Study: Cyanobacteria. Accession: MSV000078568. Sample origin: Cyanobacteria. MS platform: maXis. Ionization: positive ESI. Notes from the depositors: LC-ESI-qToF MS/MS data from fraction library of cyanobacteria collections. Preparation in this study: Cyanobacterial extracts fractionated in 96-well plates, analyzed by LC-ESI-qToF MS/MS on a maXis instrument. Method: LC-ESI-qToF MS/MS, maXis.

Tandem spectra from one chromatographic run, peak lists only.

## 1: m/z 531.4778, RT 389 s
"peak_mz","Int."
"99.9846","69"
"137.0435","90"
"158.9487","84"
"167.0955","68"
"235.1274","73"
"241.1102","94"
"264.1246","66"
"275.1115","87"
"294.9783","71"
"326.9023","87"
"354.2467","73"
"355.6717","73"
"358.1873","90"
"380.1859","100"
"395.8004","66"
"452.1064","71"
"483.1472","69"
"529.2952","69"

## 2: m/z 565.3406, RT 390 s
"peak_mz","Int."
"243.1106","24"
"356.1725","44"
"448.2758","25"
"449.1840","44"
"463.8365","27"
"493.2213","30"
"520.2814","30"
"521.2114","40"
"522.2274","43"
"536.2399","42"
"537.2471","49"
"547.2350","26"
"548.2388","24"
"550.2125","100"
"551.2220","86"
"552.2231","24"
"562.3917","37"
"563.3536","33"

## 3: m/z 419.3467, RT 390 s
"peak_mz","Int."
"226.1203","70"
"253.0984","70"
"285.2555","71"
"304.8913","74"
"325.1374","70"
"325.2630","71"
"327.1791","82"
"357.8781","74"
"377.9032","70"
"381.2869","97"
"387.2423","73"
"393.8661","98"
"394.0439","73"
"398.3463","70"
"400.3071","91"
"411.1232","71"
"417.2334","100"
"417.3982","82"

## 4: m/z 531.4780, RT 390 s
"peak_mz","Int."
"177.1104","77"
"184.1075","59"
"212.1476","65"
"236.1262","62"
"278.9175","65"
"301.1736","62"
"347.1163","80"
"367.1968","61"
"376.2568","61"
"383.8735","62"
"406.8686","65"
"419.1730","67"
"463.9904","83"
"464.8698","73"
"468.8434","61"
"474.0466","65"
"528.7369","62"
"529.3292","100"

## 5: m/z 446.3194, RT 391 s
"peak_mz","Int."
"411.2471","29"
"443.3312","100"
"444.3398","37"

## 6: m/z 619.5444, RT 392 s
"peak_mz","Int."
"130.8997","67"
"193.1109","84"
"223.9111","78"
"226.9533","66"
"245.0636","100"
"289.1313","73"
"294.2096","69"
"320.1611","67"
"337.1547","78"
"382.2300","72"
"447.0128","70"
"495.2841","67"
"517.0952","67"
"525.9996","77"
"538.4798","78"
"593.2574","70"
"617.0124","67"
"617.2497","67"

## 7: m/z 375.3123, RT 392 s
"peak_mz","Int."
"141.0473","10"
"164.9617","8"
"178.0654","10"
"243.0736","8"
"262.0778","9"
"285.1381","9"
"297.0932","8"
"311.0283","9"
"316.7089","9"
"331.2856","8"
"333.1103","9"
"348.7873","9"
"355.6656","100"
"356.1640","14"
"356.2800","10"
"356.6733","10"
"359.1485","9"
"368.2161","9"

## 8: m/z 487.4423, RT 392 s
"peak_mz","Int."
"95.0846","72"
"172.0509","65"
"209.1090","59"
"243.1139","63"
"286.8885","62"
"287.1313","62"
"288.9114","58"
"335.2606","72"
"347.2538","63"
"395.2172","100"
"396.7672","82"
"430.8551","58"
"442.1949","59"
"449.8409","62"
"452.2501","100"
"456.1400","65"
"485.3265","81"
"485.3810","58"

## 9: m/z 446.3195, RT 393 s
"peak_mz","Int."
"443.3317","100"
"444.3357","65"

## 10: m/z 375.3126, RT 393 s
"peak_mz","Int."
"105.0650","39"
"226.1386","27"
"264.9309","23"
"277.8852","21"
"297.0852","22"
"309.2165","23"
"315.0911","23"
"337.1111","37"
"339.1387","21"
"341.0768","25"
"355.6664","91"
"355.8827","22"
"356.1666","100"
"356.6774","30"
"358.1574","23"
"368.0943","21"
"368.2279","28"
"371.2015","24"

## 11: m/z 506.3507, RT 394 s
"peak_mz","Int."
"133.0814","100"
"177.1087","69"
"288.9185","70"
"327.1967","86"
"329.1845","75"
"347.6809","72"
"355.6638","91"
"377.2388","80"
"379.9109","63"
"390.2452","70"
"392.8209","70"
"426.9603","78"
"441.9026","72"
"477.2293","72"
"478.3953","68"
"487.3305","79"
"504.2460","70"
"504.3169","96"

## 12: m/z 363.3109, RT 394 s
"peak_mz","Int."
"114.9791","12"
"156.9478","12"
"162.9689","11"
"162.9867","10"
"176.9439","10"
"187.1395","11"
"187.9927","10"
"204.1028","11"
"226.9494","18"
"250.1155","13"
"265.1092","11"
"287.3003","13"
"292.1550","12"
"301.1397","12"
"304.2553","14"
"315.0573","12"
"350.1011","10"
"361.2304","100"
